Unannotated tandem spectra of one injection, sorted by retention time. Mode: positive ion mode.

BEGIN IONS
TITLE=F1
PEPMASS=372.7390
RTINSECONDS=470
89.059 999
62.928 744
81.069 477
71.085 422
83.085 403
67.053 402
95.085 386
69.069 371
70.065 333
64.927 294
87.043 288
283.263 268
133.086 264
93.068 227
109.100 224
91.053 219
79.053 211
71.048 203
END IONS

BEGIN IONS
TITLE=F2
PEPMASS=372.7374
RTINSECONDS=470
89.059 999
62.928 729
71.085 567
69.069 441
95.085 431
283.262 396
81.069 387
64.926 342
67.054 339
83.085 325
109.100 314
70.065 289
79.054 268
71.048 265
87.043 260
77.038 227
85.100 225
91.054 225
END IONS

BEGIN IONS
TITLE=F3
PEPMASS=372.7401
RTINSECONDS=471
89.059 999
62.929 781
67.054 472
71.085 470
81.069 431
283.262 422
95.084 414
69.069 378
64.927 355
77.038 292
87.043 286
79.054 275
70.065 274
83.085 274
73.028 273
91.054 259
71.049 246
85.101 244
END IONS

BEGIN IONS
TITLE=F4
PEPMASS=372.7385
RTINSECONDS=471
89.059 999
62.928 678
71.085 491
69.070 448
67.053 413
283.262 397
81.069 391
95.085 363
83.085 285
64.927 266
133.086 252
87.044 234
77.038 232
91.053 228
85.100 228
109.100 220
79.053 216
71.049 212
END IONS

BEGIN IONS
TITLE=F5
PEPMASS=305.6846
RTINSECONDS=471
89.059 999
62.928 649
71.085 528
81.069 349
95.085 342
69.070 337
67.053 327
64.926 289
283.261 288
91.054 237
184.072 227
77.038 226
109.100 221
79.054 218
87.044 212
83.085 209
85.101 205
70.065 202
END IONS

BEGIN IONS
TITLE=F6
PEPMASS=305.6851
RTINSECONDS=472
89.059 999
62.928 695
71.085 519
69.069 424
81.070 352
67.054 334
95.085 330
64.926 326
83.085 318
283.262 301
91.054 272
70.065 270
77.038 264
79.054 260
109.100 251
87.044 241
93.069 223
71.049 207
END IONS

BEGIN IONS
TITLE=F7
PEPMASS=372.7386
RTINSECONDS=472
89.059 999
62.928 649
67.053 457
81.070 404
69.069 402
71.085 399
283.262 383
95.085 368
64.926 332
83.085 311
109.100 260
87.043 254
77.038 247
79.053 238
133.086 235
85.101 212
91.054 212
70.065 202
END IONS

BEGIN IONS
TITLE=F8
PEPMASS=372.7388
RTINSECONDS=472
89.060 999
62.929 758
71.085 465
81.070 386
67.054 384
83.085 382
95.085 378
69.069 370
283.262 318
64.927 313
77.038 310
91.054 290
87.044 289
70.065 285
60.044 247
85.100 216
133.086 213
79.053 197
END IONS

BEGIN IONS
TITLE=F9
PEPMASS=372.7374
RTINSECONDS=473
89.059 999
62.928 692
71.085 389
81.069 380
95.085 374
283.262 335
69.069 331
67.054 300
64.927 248
77.038 246
83.085 236
87.044 232
79.053 230
109.100 217
70.065 216
85.101 211
73.028 202
91.054 194
END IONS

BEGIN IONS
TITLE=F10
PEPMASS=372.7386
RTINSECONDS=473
89.059 999
62.928 798
71.085 571
69.069 476
67.054 429
81.069 402
83.085 383
91.054 372
283.261 365
95.085 359
70.065 354
64.927 320
71.049 303
77.038 275
109.100 269
85.101 242
133.085 236
73.028 221
END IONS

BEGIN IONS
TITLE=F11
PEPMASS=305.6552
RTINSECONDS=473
89.051 999
62.922 911
71.078 602
95.075 524
69.063 504
81.061 491
67.047 444
283.234 400
64.920 351
73.021 340
109.090 335
87.035 331
83.077 328
77.031 319
85.093 309
71.042 302
133.072 293
91.044 291
END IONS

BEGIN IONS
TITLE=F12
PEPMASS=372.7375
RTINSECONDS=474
89.059 999
62.929 713
71.085 492
69.069 442
67.054 409
81.069 374
95.085 374
64.926 346
283.262 316
71.048 282
77.038 280
83.085 277
73.028 268
91.053 256
87.043 255
70.064 252
109.100 214
85.100 214
END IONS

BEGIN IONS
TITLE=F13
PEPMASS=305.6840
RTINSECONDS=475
89.059 999
62.929 793
71.085 511
69.069 406
67.054 377
95.085 375
70.066 374
81.069 353
283.262 314
64.927 310
83.085 300
91.054 295
77.038 261
133.086 260
71.048 240
73.028 240
109.100 236
85.100 213
END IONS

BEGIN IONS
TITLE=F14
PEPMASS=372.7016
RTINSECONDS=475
89.050 999
62.922 818
69.063 444
95.076 435
67.047 429
283.235 420
71.078 363
81.061 362
64.920 347
77.031 304
71.042 259
83.077 256
91.045 247
93.061 230
109.089 230
85.093 229
70.059 223
79.046 222
END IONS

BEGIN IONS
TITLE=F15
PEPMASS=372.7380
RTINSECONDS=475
89.059 999
62.929 696
81.070 497
67.054 434
71.085 422
69.070 358
283.262 331
95.084 324
83.084 269
64.927 264
70.065 241
91.053 238
133.086 232
109.100 232
79.053 225
87.043 223
77.038 220
73.028 208
END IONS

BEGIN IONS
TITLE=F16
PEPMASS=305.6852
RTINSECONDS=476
89.059 999
62.928 726
71.085 492
69.070 461
83.085 434
67.054 412
81.069 381
95.084 366
64.927 351
283.262 333
70.065 278
133.085 266
87.044 258
109.101 257
77.038 240
85.101 227
73.028 210
123.079 184
END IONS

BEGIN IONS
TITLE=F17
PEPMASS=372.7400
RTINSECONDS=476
89.059 999
62.929 785
71.085 506
69.070 435
67.054 420
81.069 402
283.262 401
95.085 365
91.053 299
133.086 292
87.044 289
83.085 288
64.926 278
109.100 270
71.049 239
85.101 228
79.053 221
70.065 217
END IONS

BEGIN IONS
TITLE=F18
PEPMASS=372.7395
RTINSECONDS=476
89.059 999
62.928 719
71.085 529
69.069 454
95.085 388
67.053 383
81.070 380
64.926 333
109.100 273
283.262 266
91.054 257
70.065 255
83.085 252
71.048 247
77.038 245
133.086 236
87.043 223
79.054 207
END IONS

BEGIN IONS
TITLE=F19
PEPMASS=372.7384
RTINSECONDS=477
89.059 999
62.928 693
71.085 536
95.085 480
67.054 457
69.069 457
81.070 361
64.926 333
83.085 327
283.261 327
71.049 301
87.044 278
109.101 264
70.064 261
91.053 260
133.085 259
85.100 255
77.038 242
END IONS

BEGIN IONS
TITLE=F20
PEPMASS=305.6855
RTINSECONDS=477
89.059 999
62.928 905
71.085 571
95.085 517
67.053 481
81.069 478
283.261 452
69.069 441
70.065 374
83.084 370
71.049 350
73.028 341
64.926 310
91.054 307
79.054 292
85.101 286
77.038 285
109.100 273
END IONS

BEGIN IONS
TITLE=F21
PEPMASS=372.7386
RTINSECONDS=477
89.059 999
62.928 822
71.085 507
69.069 406
64.927 399
283.261 397
81.069 394
95.084 385
70.065 362
83.085 331
67.053 321
77.038 266
79.053 264
85.100 264
109.100 262
91.054 262
71.049 253
73.028 213
END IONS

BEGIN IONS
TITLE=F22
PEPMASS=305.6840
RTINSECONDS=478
89.059 999
62.928 823
71.085 512
81.069 480
67.054 433
69.069 401
283.262 394
95.085 388
64.926 368
91.053 330
87.043 312
109.100 304
77.038 280
83.085 262
85.101 259
70.065 248
79.053 236
71.048 235
END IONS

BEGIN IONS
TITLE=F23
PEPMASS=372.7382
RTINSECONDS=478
89.059 999
62.928 832
71.085 411
283.261 393
81.069 383
95.085 371
64.926 355
67.054 343
69.069 324
83.085 297
77.038 280
87.044 263
109.099 261
73.027 256
91.053 252
71.049 248
70.065 246
79.054 225
END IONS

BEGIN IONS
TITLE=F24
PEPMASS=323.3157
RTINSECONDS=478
89.059 999
62.929 795
71.085 580
95.085 548
81.069 455
283.262 433
64.927 417
67.054 406
69.069 384
83.085 374
109.100 325
79.054 290
77.038 290
71.049 289
87.043 263
93.069 263
73.028 252
91.053 249
END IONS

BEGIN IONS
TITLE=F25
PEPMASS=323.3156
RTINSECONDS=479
89.059 999
62.928 751
71.085 511
69.070 459
67.054 434
95.085 374
283.261 363
81.069 348
64.927 319
83.085 275
91.053 252
71.049 248
133.085 247
87.043 238
93.069 237
77.038 227
73.028 226
85.101 225
END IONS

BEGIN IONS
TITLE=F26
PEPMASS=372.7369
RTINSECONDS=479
89.059 999
62.929 879
71.085 545
67.054 489
81.069 463
95.085 427
69.069 426
64.927 405
283.262 336
70.065 300
109.100 288
91.053 278
83.084 265
71.048 265
93.069 260
77.038 257
79.053 253
133.085 239
END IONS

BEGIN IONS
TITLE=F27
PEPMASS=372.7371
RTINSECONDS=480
89.059 999
62.929 734
71.085 468
283.262 432
69.069 419
64.927 416
67.054 409
95.085 358
81.069 357
109.100 292
83.086 274
91.054 272
79.054 251
85.100 248
71.049 247
70.065 240
87.043 238
107.084 217
END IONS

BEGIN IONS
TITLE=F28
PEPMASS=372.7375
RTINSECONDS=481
89.059 999
62.928 707
71.085 563
95.085 447
81.069 427
69.070 410
67.054 399
64.927 331
283.261 310
70.065 308
83.085 285
60.044 281
71.048 271
91.053 261
77.038 250
109.100 250
93.069 248
85.101 236
END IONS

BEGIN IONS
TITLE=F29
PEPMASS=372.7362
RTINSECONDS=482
89.059 999
62.929 818
69.069 478
71.085 458
95.085 454
67.054 425
81.069 397
283.262 387
64.927 370
109.100 320
60.044 297
70.065 284
77.038 267
83.085 257
73.028 257
93.069 249
133.086 248
71.049 246
END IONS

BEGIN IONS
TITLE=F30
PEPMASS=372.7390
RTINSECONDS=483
89.059 999
62.928 740
60.044 612
69.069 433
67.054 424
71.085 410
81.069 405
283.262 387
95.085 372
64.927 320
83.085 295
91.054 288
133.086 271
73.028 270
70.065 254
79.053 252
87.045 236
109.100 235
END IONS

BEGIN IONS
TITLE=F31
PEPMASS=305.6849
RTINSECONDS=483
89.059 999
62.929 687
60.044 639
95.085 449
69.069 427
71.085 399
67.053 389
64.927 381
81.069 365
83.085 360
283.262 337
87.043 291
109.100 281
77.038 266
91.053 265
70.065 264
71.049 263
79.053 238
END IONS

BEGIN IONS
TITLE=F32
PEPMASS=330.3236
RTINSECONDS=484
89.059 999
62.928 787
71.085 501
69.069 501
60.044 478
95.084 447
67.054 366
283.261 337
64.927 337
81.069 332
83.085 326
70.065 307
91.054 271
109.100 254
77.038 239
85.100 225
87.044 223
71.048 215
END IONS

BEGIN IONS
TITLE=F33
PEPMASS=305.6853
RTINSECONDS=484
89.059 999
62.928 812
60.044 649
81.069 479
71.085 453
95.085 441
67.053 410
64.927 398
69.069 387
83.085 377
283.262 327
77.037 280
109.100 279
91.054 275
79.054 252
87.044 242
70.065 237
71.048 235
END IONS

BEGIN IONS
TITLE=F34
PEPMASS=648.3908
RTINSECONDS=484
89.050 999
62.922 810
60.038 603
95.075 551
71.078 548
81.061 546
495.212 423
67.047 420
64.920 409
439.157 407
69.063 396
283.234 383
83.077 320
77.030 309
109.089 283
87.034 278
133.073 271
91.044 254
END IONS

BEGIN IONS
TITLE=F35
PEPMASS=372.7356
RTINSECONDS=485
89.059 999
62.928 729
60.044 668
67.054 530
81.069 474
71.085 472
69.069 393
95.085 386
64.927 381
283.261 314
83.085 312
85.101 291
71.049 290
91.053 268
133.086 265
93.069 258
109.100 256
79.053 250
END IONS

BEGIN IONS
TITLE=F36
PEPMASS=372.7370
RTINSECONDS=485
89.059 999
62.928 807
60.044 732
95.085 482
69.069 412
71.085 412
67.053 405
283.262 377
81.069 355
83.085 309
70.065 299
79.054 282
71.049 269
64.927 255
91.053 229
109.100 226
97.100 202
77.038 200
END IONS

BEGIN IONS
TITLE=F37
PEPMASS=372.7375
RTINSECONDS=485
89.059 999
62.928 893
60.044 642
69.069 503
81.069 497
95.085 495
71.085 476
67.054 446
70.064 363
64.927 317
283.262 306
91.054 294
73.028 275
83.084 274
133.085 274
77.038 263
109.100 248
79.053 245
END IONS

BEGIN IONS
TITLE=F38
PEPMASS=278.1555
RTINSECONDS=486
89.059 999
62.929 714
60.044 519
69.069 403
81.069 399
95.084 388
67.054 378
71.085 372
64.927 302
83.085 285
79.054 271
109.100 266
70.065 247
77.038 242
87.043 237
71.049 221
91.053 217
85.101 211
END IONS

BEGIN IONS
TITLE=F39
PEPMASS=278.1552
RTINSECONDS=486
89.059 999
62.928 845
60.044 565
95.085 529
71.085 511
81.069 501
69.070 495
83.085 390
67.054 379
64.927 370
70.065 359
77.038 340
73.028 315
109.100 303
91.053 280
133.087 269
85.101 265
87.043 254
END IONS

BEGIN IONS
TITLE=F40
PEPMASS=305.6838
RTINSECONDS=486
89.059 999
62.929 880
95.085 561
67.054 517
71.085 473
60.044 467
81.069 449
69.069 409
64.926 397
283.262 364
83.085 357
70.065 349
109.100 345
91.053 333
79.053 303
77.038 288
85.101 283
93.069 263
END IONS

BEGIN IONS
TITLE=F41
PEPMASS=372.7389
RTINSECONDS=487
89.059 999
62.929 735
71.085 427
81.069 418
95.085 388
69.069 383
283.262 381
67.054 369
83.085 339
64.927 327
70.065 324
60.044 306
77.038 297
91.053 278
87.044 265
85.100 237
71.048 236
93.069 235
END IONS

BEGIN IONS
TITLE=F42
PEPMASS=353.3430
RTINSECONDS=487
89.059 999
62.929 784
71.085 426
69.069 420
81.069 411
67.054 383
95.085 380
60.044 363
64.926 328
283.262 311
109.100 285
91.054 274
83.085 255
77.038 253
87.044 250
73.028 243
70.065 237
79.054 230
END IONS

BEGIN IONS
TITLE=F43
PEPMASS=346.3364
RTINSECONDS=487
89.059 999
62.928 683
95.085 461
71.085 440
69.069 439
81.069 434
67.054 431
83.085 380
64.927 350
60.044 320
283.262 320
77.038 314
70.065 293
73.028 289
71.049 287
87.043 279
109.100 278
91.053 245
END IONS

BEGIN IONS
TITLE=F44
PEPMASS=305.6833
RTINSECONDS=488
89.059 999
62.929 748
95.085 452
67.054 430
71.085 414
81.069 397
69.069 366
64.927 352
283.262 343
60.044 291
93.069 255
79.054 248
109.100 239
83.085 238
70.065 237
77.038 236
133.086 236
91.054 231
END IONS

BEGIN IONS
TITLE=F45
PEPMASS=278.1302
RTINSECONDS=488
89.051 999
62.923 819
71.079 499
95.076 480
81.062 442
69.063 411
64.921 357
67.047 350
70.059 348
109.090 288
71.042 267
83.077 260
77.031 252
79.047 247
60.039 238
87.036 236
91.045 231
107.075 215
END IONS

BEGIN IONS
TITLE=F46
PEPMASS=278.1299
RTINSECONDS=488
89.051 999
62.923 931
95.076 574
71.078 509
69.063 501
81.062 482
67.047 449
64.921 404
70.058 341
77.031 323
109.090 313
83.077 292
133.074 288
91.044 282
87.035 272
79.046 270
85.092 246
71.042 243
END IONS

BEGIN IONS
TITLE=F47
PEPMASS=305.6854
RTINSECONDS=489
89.059 999
62.929 835
71.085 496
67.054 433
69.069 431
95.085 419
64.927 401
81.069 341
283.262 311
83.085 300
87.043 288
77.038 279
71.049 253
109.100 251
91.054 248
93.069 238
133.086 237
79.054 225
END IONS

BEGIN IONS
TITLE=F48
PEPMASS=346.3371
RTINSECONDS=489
89.059 999
62.928 955
69.069 490
71.085 452
67.054 452
95.085 413
83.085 368
81.069 359
283.261 332
64.927 329
109.100 319
77.038 287
73.028 269
87.043 264
79.053 253
70.064 246
85.100 238
184.072 224
END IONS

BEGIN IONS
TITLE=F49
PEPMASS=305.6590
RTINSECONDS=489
89.051 999
62.923 839
67.048 467
69.063 466
71.079 461
81.062 450
95.077 404
64.921 334
83.078 310
79.047 292
91.046 271
283.238 262
70.059 259
73.021 254
71.043 236
85.093 236
109.091 234
77.032 220
END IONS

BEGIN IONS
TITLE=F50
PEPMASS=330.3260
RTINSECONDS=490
89.059 999
62.928 938
95.085 571
69.069 474
81.069 437
67.054 387
71.085 383
70.065 346
64.926 341
77.038 331
83.085 329
109.100 323
283.262 314
71.049 311
121.099 278
79.054 276
133.087 267
93.069 253
END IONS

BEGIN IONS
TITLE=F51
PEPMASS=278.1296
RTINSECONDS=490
89.050 999
62.922 793
67.047 455
71.078 403
95.076 390
69.062 377
81.061 334
64.920 333
83.077 254
91.045 248
109.090 248
87.035 246
79.046 244
70.058 240
71.042 200
77.031 198
133.072 195
107.075 189
END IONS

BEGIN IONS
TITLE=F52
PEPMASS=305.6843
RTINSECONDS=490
89.059 999
62.929 914
67.054 484
81.069 474
95.085 469
71.086 467
69.069 407
64.926 401
77.038 374
109.100 312
71.049 301
79.054 292
91.054 290
83.084 289
70.065 288
283.261 278
87.043 274
93.069 264
END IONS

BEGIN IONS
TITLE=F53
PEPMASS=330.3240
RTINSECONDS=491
89.059 999
62.928 789
67.054 427
71.085 412
81.069 407
95.084 384
69.069 382
64.927 291
83.085 275
73.028 229
77.038 228
70.065 224
93.069 221
85.100 214
283.261 212
91.053 210
79.053 206
109.101 192
END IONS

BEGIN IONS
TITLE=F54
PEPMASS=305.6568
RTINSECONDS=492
89.051 999
62.923 712
69.063 454
71.078 442
95.075 411
67.048 402
81.062 390
64.921 365
283.235 275
91.045 255
109.090 255
87.036 242
79.046 223
93.060 213
83.077 208
71.042 205
73.021 199
77.031 198
END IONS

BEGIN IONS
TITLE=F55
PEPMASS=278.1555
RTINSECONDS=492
89.059 999
62.929 813
71.085 462
67.053 447
69.069 430
95.085 398
81.069 398
87.044 335
64.927 331
83.085 296
70.065 291
93.069 269
77.038 265
109.100 256
71.049 254
85.101 251
88.075 245
79.053 200
END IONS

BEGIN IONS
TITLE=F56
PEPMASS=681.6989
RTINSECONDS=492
89.059 999
62.928 685
71.085 454
67.054 434
81.069 419
69.069 394
95.085 389
70.065 378
64.926 349
73.028 296
83.085 295
109.100 276
93.069 271
77.038 271
439.200 267
91.053 259
495.263 255
133.085 253
END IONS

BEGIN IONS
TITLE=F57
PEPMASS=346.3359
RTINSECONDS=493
89.059 999
62.928 811
71.085 484
69.070 468
67.053 447
81.069 399
95.085 397
64.927 394
83.085 373
77.038 277
91.053 274
87.043 267
73.028 263
283.262 249
93.069 244
70.065 243
109.100 239
85.101 237
END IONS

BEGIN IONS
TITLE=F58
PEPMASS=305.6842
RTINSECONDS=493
89.059 999
62.928 770
67.054 490
71.085 447
95.085 395
81.069 388
83.085 388
69.069 379
64.926 318
283.262 310
77.038 294
70.065 278
133.087 266
87.043 252
97.100 243
71.049 235
91.053 232
109.100 223
END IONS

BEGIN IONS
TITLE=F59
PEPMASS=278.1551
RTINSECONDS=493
89.059 999
62.928 699
71.085 467
69.069 462
67.054 448
95.085 378
81.069 336
64.926 326
83.085 315
70.065 307
73.028 282
133.085 267
77.038 266
87.044 262
91.053 256
109.100 253
85.101 243
79.054 225
END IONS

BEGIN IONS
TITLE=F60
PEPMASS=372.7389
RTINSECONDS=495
89.059 999
62.928 680
67.053 475
95.085 441
81.069 430
69.069 412
71.085 379
83.085 328
64.927 321
109.100 310
70.065 299
283.262 275
91.054 263
71.049 255
77.038 253
85.100 247
93.069 237
73.028 231
END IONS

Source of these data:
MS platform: 6540 Q-TOF LC/MS
Study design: Each run is a single purified toxin, so there are no biological comparison groups.
Preparation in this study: Purified toxin standards analysed by reverse-phase LC-MS/MS on an Agilent 6540 Q-TOF.
Run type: standard
Material: azaspiracid AZA-9
Data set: MetaboLights MTBLS599 - GNPS Marine toxins spectral database for dereplication purpose
Tags: GNPS Metabolomics MetaboLights
MassIVE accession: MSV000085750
